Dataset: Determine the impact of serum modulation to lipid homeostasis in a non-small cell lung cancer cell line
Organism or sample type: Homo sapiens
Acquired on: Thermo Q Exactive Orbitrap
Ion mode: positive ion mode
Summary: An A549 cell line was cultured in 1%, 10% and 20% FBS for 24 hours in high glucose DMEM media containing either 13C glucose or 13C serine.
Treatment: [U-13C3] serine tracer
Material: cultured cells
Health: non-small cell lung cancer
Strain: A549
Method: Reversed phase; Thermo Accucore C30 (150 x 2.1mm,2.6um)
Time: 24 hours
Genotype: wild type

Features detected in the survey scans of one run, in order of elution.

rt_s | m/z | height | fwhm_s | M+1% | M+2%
945 | 858.278 | 1.3e5 | 6 | 27 | -
945 | 898.270 | 9.2e4 | 6 | - | -
945 | 758.285 | 1.7e5 | 5 | 32 | -
946 | 853.249 | 4.2e5 | 13 | - | -
946 | 793.322 | 1.8e5 | 5 | 27 | -
946 | 862.558 | 1.2e5 | 18 | 63 | -
946 | 886.559 | 4.8e5 | 7 | 47 | 14
946 | 701.429 | 2.6e5 | 12 | 44 | -
947 | 725.509 | 1.2e5 | 13 | - | -
947 | 891.515 | 1.1e5 | 8 | 54 | -
947 | 875.277 | 9.4e4 | 10 | - | -
948 | 891.301 | 1.1e5 | 8 | 37 | -
948 | 724.548 | 1.7e5 | 10 | - | -
948 | 719.568 | 1.4e5 | 12 | 42 | -
949 | 874.274 | 2.9e5 | 9 | - | -
949 | 896.255 | 9.7e4 | 10 | 37 | -
950 | 649.401 | 3.9e5 | 6 | 44 | -
950 | 626.215 | 1.6e5 | 19 | 52 | 28
951 | 477.466 | 1.4e5 | 7 | - | -
952 | 687.542 | 1.6e5 | 14 | 36 | -
953 | 283.069 | 2.4e5 | 230 | - | -
956 | 479.482 | 4.6e5 | 8 | 33 | -
956 | 496.508 | 4.4e5 | 8 | 35 | -
956 | 501.463 | 1.2e5 | 8 | 33 | -
957 | 828.252 | 1.0e5 | 11 | - | -
958 | 774.280 | 2.7e5 | 6 | 36 | -
958 | 636.496 | 1.7e5 | 12 | - | -
958 | 791.307 | 6.2e5 | 6 | 32 | -
958 | 823.296 | 2.4e5 | 11 | 31 | -
958 | 354.372 | 9.1e4 | 9 | - | -
959 | 796.262 | 1.3e5 | 5 | 37 | -
959 | 717.553 | 4.3e5 | 8 | 40 | -
960 | 647.421 | 4.8e5 | 6 | 48 | 10
960 | 829.557 | 2.2e5 | 10 | - | -
961 | 758.285 | 1.4e5 | 6 | 32 | -
962 | 793.323 | 1.3e5 | 6 | 33 | -
962 | 828.553 | 4.1e5 | 11 | - | -
962 | 447.346 | 1.2e5 | 46 | - | -
963 | 566.455 | 2.9e5 | 14 | 31 | -
964 | 549.524 | 1.4e5 | 10 | 35 | -
965 | 662.511 | 2.2e5 | 20 | - | -
965 | 566.552 | 2.1e5 | 9 | 45 | -
965 | 531.474 | 2.1e5 | 7 | 38 | -
965 | 509.492 | 1.1e5 | 8 | 37 | -
965 | 888.574 | 2.7e5 | 7 | 62 | -
966 | 750.564 | 5.3e5 | 9 | 43 | 10
966 | 526.519 | 3.0e5 | 8 | 31 | -
968 | 812.543 | 1.9e5 | 7 | 56 | -
968 | 854.569 | 5.5e5 | 9 | 60 | -
969 | 703.509 | 2.5e5 | 22 | 26 | -
969 | 485.339 | 1.2e5 | 6 | - | -
970 | 668.464 | 3.0e5 | 7 | 46 | -
971 | 492.440 | 1.7e5 | 7 | 35 | -
971 | 596.560 | 1.2e5 | 9 | 49 | -
972 | 702.505 | 5.9e5 | 23 | - | -
972 | 722.532 | 1.2e5 | 8 | - | -
972 | 736.490 | 1.2e5 | 7 | 55 | -
973 | 340.357 | 3.5e5 | 7 | 21 | -
973 | 512.467 | 1.6e5 | 9 | 32 | -
973 | 807.557 | 3.5e5 | 29 | - | -
973 | 878.569 | 3.0e5 | 8 | 55 | 20
975 | 776.579 | 2.3e5 | 10 | 49 | -
975 | 756.553 | 2.3e5 | 9 | 51 | -
975 | 865.495 | 1.6e5 | 9 | 60 | -
975 | 339.289 | 1.9e5 | 10 | - | -
975 | 755.483 | 9.9e4 | 10 | 48 | -
976 | 774.280 | 8.2e5 | 5 | 30 | -
976 | 796.262 | 3.8e5 | 6 | 33 | -
976 | 843.513 | 3.5e5 | 10 | 49 | 16
976 | 830.552 | 2.9e5 | 16 | 55 | -
976 | 798.278 | 2.5e5 | 6 | 35 | -
976 | 819.338 | 1.8e5 | 6 | - | -
976 | 385.273 | 1.6e5 | 9 | 25 | -
976 | 800.519 | 1.3e5 | 15 | 48 | -
976 | 821.532 | 1.2e5 | 8 | 63 | -
976 | 271.115 | 1.1e5 | 257 | - | -
976 | 776.296 | 5.6e5 | 6 | 34 | -
976 | 758.285 | 3.0e5 | 6 | 38 | -
976 | 812.235 | 9.8e4 | 5 | - | -
976 | 821.353 | 9.1e4 | 5 | - | -
977 | 332.330 | 1.0e5 | 67 | - | -
979 | 1356.797 | 1.5e5 | 7 | 74 | 56
979 | 804.610 | 9.7e4 | 6 | - | -
979 | 1378.779 | 2.7e5 | 7 | 94 | 50
979 | 690.505 | 1.4e5 | 10 | 50 | -
980 | 1373.825 | 6.8e5 | 6 | 83 | 46
980 | 711.875 | 1.1e5 | 8 | 94 | -
982 | 688.527 | 1.7e5 | 12 | 47 | -
982 | 738.484 | 1.4e5 | 6 | - | -
984 | 795.555 | 1.1e5 | 13 | - | -
984 | 516.425 | 2.9e5 | 19 | 35 | -
985 | 521.381 | 1.6e5 | 16 | - | -
986 | 744.259 | 4.5e5 | 12 | 60 | 39
986 | 1153.717 | 1.4e5 | 7 | 86 | 56
986 | 540.534 | 9.1e4 | 8 | - | -
986 | 766.537 | 5.2e5 | 10 | - | -
986 | 826.535 | 2.6e5 | 11 | 50 | 23
986 | 1175.701 | 1.1e5 | 6 | 49 | -
986 | 1170.745 | 9.8e4 | 7 | 81 | -
987 | 876.550 | 2.4e5 | 9 | - | -
987 | 791.527 | 1.1e5 | 9 | - | -
987 | 864.573 | 1.5e5 | 10 | 63 | -
987 | 814.558 | 1.3e5 | 11 | 66 | -
987 | 739.514 | 1.2e5 | 8 | - | -
988 | 781.498 | 1.8e5 | 8 | 48 | 26
988 | 429.088 | 1.4e5 | 298 | - | -
989 | 767.540 | 2.5e5 | 10 | - | -
989 | 742.477 | 1.5e5 | 21 | - | -
989 | 877.553 | 1.4e5 | 7 | - | -
990 | 709.608 | 1.8e5 | 8 | - | -
990 | 248.058 | 1.3e5 | 358 | - | -
990 | 736.489 | 1.1e5 | 6 | - | -
991 | 794.490 | 9.5e4 | 19 | - | -
991 | 891.300 | 1.5e5 | 6 | - | -
993 | 840.574 | 2.0e5 | 8 | 53 | -
993 | 532.410 | 4.2e5 | 14 | 18 | -
993 | 634.479 | 4.2e5 | 10 | 35 | -
994 | 553.389 | 5.6e5 | 14 | 36 | -
994 | 624.591 | 1.8e5 | 21 | 43 | -
994 | 694.538 | 8.1e5 | 9 | 39 | 8
994 | 729.543 | 5.2e5 | 7 | - | -
994 | 650.511 | 4.7e5 | 10 | 44 | -
994 | 642.627 | 1.1e5 | 17 | - | -
994 | 451.450 | 1.0e5 | 8 | - | -
994 | 437.434 | 9.3e4 | 11 | - | -
995 | 734.497 | 1.8e5 | 6 | 42 | -
995 | 576.464 | 1.1e5 | 12 | - | -
995 | 880.584 | 7.0e5 | 8 | 67 | 23
995 | 776.519 | 5.3e5 | 10 | 51 | -
995 | 540.503 | 3.7e5 | 6 | 38 | -
996 | 784.462 | 1.2e5 | 19 | - | -
996 | 569.361 | 9.1e4 | 12 | - | -
997 | 760.200 | 6.6e5 | 18 | 65 | 60
997 | 738.541 | 1.0e5 | 14 | 49 | -
997 | 757.545 | 2.0e5 | 9 | - | -
997 | 763.274 | 1.1e5 | 6 | 49 | -
997 | 630.330 | 1.1e5 | 42 | 48 | -
997 | 694.479 | 1.0e5 | 6 | - | -
998 | 762.505 | 2.3e5 | 9 | 53 | 33
998 | 768.230 | 1.2e5 | 5 | - | -
999 | 708.552 | 2.1e5 | 27 | 48 | -
999 | 735.570 | 1.3e5 | 14 | - | -
999 | 366.372 | 6.8e5 | 24 | 24 | -
999 | 720.553 | 4.2e5 | 10 | 45 | -
999 | 707.529 | 4.2e5 | 20 | - | -
999 | 676.527 | 2.5e5 | 14 | 44 | -
999 | 569.382 | 1.2e5 | 14 | 53 | -
1000 | 794.553 | 3.2e5 | 12 | 46 | -
1000 | 564.429 | 2.1e5 | 10 | - | -
1000 | 773.316 | 1.5e5 | 5 | - | -
1000 | 714.541 | 1.4e5 | 10 | 53 | -
1000 | 662.475 | 1.3e5 | 7 | - | -
1000 | 778.271 | 1.0e5 | 11 | - | -
1001 | 756.288 | 9.1e4 | 5 | - | -
1001 | 388.354 | 9.8e4 | 22 | - | -
1002 | 811.481 | 1.2e5 | 25 | - | -
1002 | 1375.839 | 1.7e5 | 6 | 80 | 70
1003 | 700.233 | 2.4e5 | 12 | 53 | 32
1003 | 820.571 | 1.6e5 | 26 | 52 | -
1003 | 768.493 | 1.5e5 | 20 | - | -
1003 | 791.591 | 1.0e5 | 68 | - | -
1004 | 608.464 | 4.2e5 | 10 | 33 | -
1004 | 852.550 | 2.5e5 | 12 | 69 | -
1004 | 699.540 | 1.6e5 | 8 | - | -
1004 | 350.326 | 1.0e5 | 780 | - | -
1004 | 821.353 | 9.7e4 | 5 | - | -
1004 | 776.295 | 7.3e5 | 5 | 32 | -
1004 | 798.277 | 4.3e5 | 6 | 32 | -
1004 | 810.477 | 1.4e5 | 20 | - | -
1005 | 791.306 | 5.7e5 | 6 | 41 | -
1005 | 340.356 | 4.1e5 | 28 | - | -
1005 | 758.284 | 2.4e5 | 5 | - | -
1005 | 793.322 | 2.3e5 | 6 | 46 | -
1005 | 854.645 | 1.3e5 | 6 | - | -
1005 | 750.563 | 9.4e4 | 10 | - | -
1005 | 877.633 | 7.3e5 | 6 | 52 | 14
1005 | 774.279 | 7.2e5 | 6 | 29 | -
1005 | 397.146 | 5.6e5 | 121 | 17 | -
1005 | 742.536 | 4.6e5 | 19 | - | -
1005 | 796.261 | 4.2e5 | 5 | 34 | -
1005 | 716.521 | 3.6e5 | 34 | 48 | -
1005 | 790.588 | 2.9e5 | 76 | - | -
1005 | 341.099 | 2.0e5 | 148 | - | -
1005 | 891.299 | 1.9e5 | 6 | 33 | -
1005 | 645.271 | 1.9e5 | 2 | - | -
1005 | 923.289 | 1.6e5 | 13 | - | -
1005 | 513.536 | 1.5e5 | 6 | - | -
1005 | 837.640 | 1.5e5 | 8 | - | -
1005 | 389.250 | 1.4e5 | 5 | - | -
1005 | 750.503 | 1.3e5 | 13 | - | -
1005 | 512.415 | 1.1e5 | 71 | - | -
1005 | 819.337 | 1.0e5 | 5 | - | -
1006 | 712.490 | 2.9e5 | 7 | 46 | 21
1006 | 820.506 | 9.8e4 | 26 | - | -
1008 | 743.540 | 2.1e5 | 19 | - | -
1008 | 688.490 | 3.7e5 | 9 | 45 | 30
1009 | 341.360 | 9.3e4 | 29 | - | -
1009 | 299.200 | 9.3e4 | 89 | - | -
1010 | 663.416 | 3.8e5 | 7 | 44 | -
1010 | 878.565 | 4.5e5 | 9 | 54 | -
1010 | 762.542 | 1.8e5 | 10 | 58 | -
1010 | 769.497 | 1.4e5 | 9 | - | -
1010 | 721.584 | 1.2e5 | 8 | 44 | 64
1011 | 599.503 | 1.5e5 | 6 | 48 | -
1011 | 881.514 | 1.3e5 | 6 | 61 | -
1012 | 876.558 | 4.5e5 | 7 | 60 | -
1012 | 840.573 | 1.8e5 | 7 | 52 | -
1013 | 760.487 | 2.2e5 | 7 | 50 | -
1013 | 597.486 | 1.0e5 | 5 | 56 | -
1013 | 792.552 | 7.2e5 | 14 | 47 | -
1013 | 788.522 | 1.2e5 | 18 | 53 | -
1015 | 907.530 | 2.6e5 | 8 | 53 | -
1015 | 625.518 | 2.6e5 | 8 | 42 | -
1015 | 885.547 | 1.1e5 | 8 | - | -
1016 | 714.504 | 5.4e5 | 14 | - | -
1016 | 929.511 | 1.2e5 | 8 | 49 | -
1016 | 470.259 | 9.6e4 | 118 | - | -
1017 | 689.494 | 1.1e5 | 6 | - | -
1017 | 654.258 | 9.4e4 | 3 | - | -
1017 | 662.510 | 1.9e5 | 12 | - | -
1017 | 632.276 | 1.8e5 | 5 | - | -
1017 | 649.303 | 1.3e5 | 6 | - | -
1018 | 586.437 | 5.3e5 | 6 | 36 | -
1018 | 807.300 | 1.1e5 | 5 | - | -
1018 | 816.573 | 1.1e5 | 23 | 43 | -
1019 | 750.542 | 1.0e5 | 12 | - | -
1019 | 663.514 | 9.6e4 | 11 | - | -
1020 | 891.300 | 3.1e5 | 5 | 45 | -
1020 | 814.536 | 1.8e5 | 8 | 64 | -
1020 | 764.542 | 1.2e5 | 8 | 69 | -
1020 | 876.290 | 1.1e5 | 6 | - | -
1020 | 896.256 | 9.7e4 | 3 | - | -
1020 | 719.567 | 3.5e5 | 6 | 45 | 19
1020 | 610.576 | 1.4e5 | 11 | - | -
1020 | 874.272 | 1.3e5 | 5 | - | -
1021 | 538.161 | 7.5e5 | 19 | - | -
1021 | 519.138 | 2.2e5 | 22 | - | -
1021 | 715.507 | 2.1e5 | 15 | - | -
1021 | 504.106 | 1.1e5 | 23 | - | -
1021 | 343.105 | 9.6e4 | 25 | - | -
1021 | 640.586 | 4.3e5 | 9 | 44 | -
1021 | 372.100 | 1.4e5 | 359 | - | -
1021 | 887.512 | 1.3e5 | 13 | - | -
1021 | 373.097 | 1.3e5 | 341 | - | -
1022 | 860.493 | 1.9e5 | 10 | 51 | -
1023 | 818.508 | 2.4e5 | 9 | 53 | -
1023 | 870.520 | 1.3e5 | 9 | - | -
1023 | 720.497 | 1.2e5 | 7 | 55 | -
1023 | 415.036 | 9.5e4 | 25 | - | -
1023 | 503.107 | 3.0e5 | 17 | - | -
1023 | 539.162 | 2.4e5 | 16 | - | -
1023 | 788.541 | 1.4e5 | 5 | - | -
1023 | 575.501 | 1.3e5 | 13 | - | -
1023 | 716.514 | 9.1e4 | 2 | - | -
1024 | 266.159 | 1.9e5 | 461 | - | -
1024 | 599.503 | 9.5e4 | 5 | - | -
1024 | 833.239 | 9.2e4 | 35 | - | -
1024 | 540.158 | 9.1e4 | 13 | - | -
1024 | 829.553 | 8.3e5 | 10 | - | -
1024 | 341.108 | 5.6e5 | 199 | - | -
1024 | 810.599 | 1.0e5 | 6 | 76 | -
1025 | 675.588 | 5.2e5 | 6 | 41 | -
1025 | 342.107 | 1.0e5 | 72 | - | -
1025 | 513.536 | 1.9e5 | 6 | 38 | -
1025 | 692.593 | 1.6e5 | 6 | - | -
1025 | 748.584 | 1.2e5 | 24 | - | -
1025 | 714.574 | 9.9e4 | 6 | - | -
1025 | 886.508 | 9.4e4 | 10 | - | -
1026 | 738.541 | 6.9e5 | 10 | 46 | -
1026 | 708.553 | 6.6e5 | 10 | 44 | -
1026 | 844.525 | 1.4e5 | 10 | - | -
1027 | 798.278 | 3.1e5 | 5 | 32 | -
1027 | 776.296 | 2.5e5 | 6 | 35 | -
1027 | 519.513 | 1.5e5 | 7 | 40 | -
1027 | 249.133 | 1.1e5 | 366 | - | -
1027 | 224.063 | 9.9e4 | 40 | - | -
1027 | 686.508 | 2.0e5 | 10 | 48 | -
1027 | 842.588 | 1.1e5 | 11 | 60 | 92
1028 | 371.101 | 7.0e5 | 419 | - | -
1028 | 348.201 | 2.4e5 | 264 | - | -
1028 | 840.573 | 1.9e5 | 7 | 46 | -
1028 | 356.068 | 1.2e5 | 30 | - | -
1028 | 813.536 | 1.2e5 | 13 | - | -
1028 | 236.112 | 3.6e5 | 272 | - | -
1028 | 771.562 | 1.3e5 | 8 | - | -
1028 | 406.138 | 1.2e5 | 161 | - | -
1028 | 380.240 | 1.0e5 | 69 | - | -
1029 | 261.087 | 2.9e5 | 198 | - | -
1029 | 792.536 | 1.9e5 | 10 | 39 | -
1029 | 254.161 | 1.3e5 | 102 | - | -
1029 | 776.522 | 1.3e5 | 6 | 73 | -
1029 | 541.290 | 1.1e5 | 33 | - | -
1030 | 722.566 | 3.9e5 | 27 | - | -
1030 | 818.277 | 3.4e5 | 10 | - | -
1030 | 1215.745 | 1.0e5 | 7 | 88 | -
1031 | 538.555 | 5.5e5 | 8 | 37 | -
1031 | 830.550 | 5.2e5 | 9 | 36 | -
1031 | 521.528 | 3.8e5 | 7 | 33 | -
1031 | 819.278 | 3.1e5 | 10 | 60 | 29
1031 | 708.495 | 1.7e5 | 6 | 50 | -
1031 | 620.464 | 1.1e5 | 5 | - | -
1031 | 742.522 | 1.0e5 | 10 | - | -
1031 | 624.416 | 2.7e5 | 6 | 43 | -
1031 | 608.597 | 2.3e5 | 9 | 43 | -
1031 | 777.561 | 9.4e4 | 6 | - | -
1032 | 607.390 | 5.1e5 | 6 | 40 | -
1032 | 597.486 | 1.9e5 | 7 | 59 | -
1032 | 384.192 | 1.1e5 | 52 | - | -
1032 | 549.523 | 9.6e4 | 8 | - | -
1032 | 760.488 | 3.7e5 | 7 | 58 | 41
1032 | 688.527 | 3.1e5 | 22 | 48 | -
1033 | 782.470 | 1.4e5 | 8 | 54 | -
1034 | 816.550 | 3.6e5 | 12 | 51 | -
1034 | 646.480 | 1.2e5 | 7 | - | -
1034 | 538.285 | 9.5e4 | 38 | - | -
1034 | 551.539 | 1.1e5 | 9 | - | -
1035 | 573.521 | 2.0e5 | 8 | 34 | -
1035 | 638.607 | 1.5e5 | 11 | 45 | -
1035 | 466.534 | 6.9e5 | 6 | 32 | -
1035 | 786.503 | 6.2e5 | 7 | 60 | 35
1035 | 568.565 | 3.3e5 | 8 | 35 | -
1035 | 623.503 | 2.5e5 | 7 | 50 | -
1035 | 413.120 | 9.8e4 | 126 | - | -
1035 | 591.571 | 9.4e4 | 10 | - | -
1036 | 808.486 | 2.2e5 | 7 | 52 | -
1036 | 285.184 | 1.4e5 | 57 | - | -
1036 | 845.588 | 1.2e5 | 8 | - | -
1036 | 315.195 | 1.0e5 | 253 | - | -
1036 | 496.274 | 9.4e4 | 76 | - | -
1036 | 697.499 | 4.1e5 | 7 | 37 | -
1036 | 417.729 | 1.8e5 | 104 | - | -
1036 | 778.573 | 1.3e5 | 8 | - | -
1036 | 367.268 | 9.6e4 | 181 | - | -
1037 | 792.573 | 2.3e5 | 14 | 72 | -
1037 | 903.578 | 1.1e5 | 6 | - | -
1038 | 750.563 | 3.7e5 | 9 | 42 | -
1038 | 840.552 | 1.1e5 | 6 | 67 | -
1038 | 322.174 | 1.0e5 | 18 | - | -
1038 | 834.217 | 5.7e5 | 14 | 79 | 70
1038 | 712.525 | 1.5e5 | 12 | - | -
1038 | 886.508 | 1.1e5 | 5 | - | -
1039 | 842.562 | 1.1e5 | 7 | - | -
1039 | 746.513 | 1.0e5 | 5 | - | -
1039 | 691.573 | 4.9e5 | 8 | 45 | -
1039 | 726.505 | 2.2e5 | 6 | 42 | -
1039 | 693.581 | 2.1e5 | 7 | - | -
1039 | 908.235 | 9.4e4 | 26 | - | -
1040 | 691.546 | 7.5e5 | 18 | 25 | -
1040 | 702.506 | 2.8e5 | 6 | - | -
1040 | 794.508 | 1.7e5 | 7 | 34 | -
1040 | 862.624 | 1.6e5 | 5 | - | -
1040 | 540.503 | 1.5e5 | 7 | 35 | -
1040 | 768.494 | 1.4e5 | 9 | - | -
1040 | 468.388 | 1.2e5 | 47 | - | -
1040 | 714.541 | 4.8e5 | 21 | 52 | -
1040 | 888.441 | 1.4e5 | 9 | - | -
1040 | 890.573 | 1.3e5 | 7 | - | -
1040 | 556.441 | 1.2e5 | 47 | - | -
1040 | 512.378 | 1.2e5 | 27 | - | -
1041 | 844.522 | 4.4e5 | 9 | 45 | 23
1041 | 783.512 | 3.8e5 | 10 | 49 | -
1041 | 908.614 | 1.4e5 | 16 | 77 | -
1041 | 768.578 | 1.4e5 | 10 | - | -
1041 | 465.215 | 9.3e4 | 40 | - | -
1041 | 557.407 | 9.2e4 | 11 | - | -
1042 | 810.531 | 2.1e5 | 12 | - | -
1042 | 1010.829 | 1.6e5 | 6 | 60 | -
1042 | 614.178 | 1.1e5 | 7 | - | -
1042 | 1072.306 | 1.0e5 | 4 | - | -
1042 | 793.540 | 6.6e5 | 8 | - | -
1042 | 736.585 | 1.9e5 | 9 | - | -
1042 | 712.336 | 1.9e5 | 16 | - | -
1042 | 371.325 | 1.3e5 | 19 | - | -
1042 | 791.592 | 1.1e5 | 12 | - | -
1042 | 484.347 | 9.9e4 | 191 | - | -
1042 | 695.628 | 9.6e4 | 7 | - | -
1043 | 726.055 | 7.0e5 | 6 | 50 | -
1043 | 776.557 | 2.4e5 | 9 | 77 | -
1043 | 779.574 | 2.1e5 | 4 | - | -
1043 | 760.582 | 2.0e5 | 13 | - | -
1043 | 766.059 | 1.9e5 | 7 | 70 | -
1043 | 666.482 | 1.8e5 | 11 | - | -
1043 | 832.239 | 1.2e5 | 14 | - | -
1043 | 698.358 | 1.1e5 | 51 | - | -
1043 | 622.480 | 1.1e5 | 5 | - | -
1043 | 694.328 | 9.8e4 | 37 | - | -
1043 | 714.560 | 5.7e5 | 6 | 83 | -
1043 | 1065.848 | 3.8e5 | 5 | 110 | -
1043 | 1009.826 | 2.3e5 | 7 | - | -
1043 | 778.056 | 2.0e5 | 5 | - | -
1043 | 276.950 | 1.8e5 | 7 | - | -
1043 | 1118.347 | 1.6e5 | 3 | - | -
1043 | 1106.318 | 1.5e5 | 5 | 158 | -
1043 | 981.794 | 1.5e5 | 5 | - | -
1043 | 722.544 | 1.5e5 | 5 | 119 | -
1043 | 1128.333 | 1.2e5 | 7 | 110 | -
1043 | 848.513 | 1.0e5 | 8 | - | -
1044 | 1076.837 | 4.9e5 | 6 | 130 | -
1044 | 941.670 | 2.6e5 | 7 | 50 | -
1044 | 1107.822 | 2.0e5 | 5 | - | -
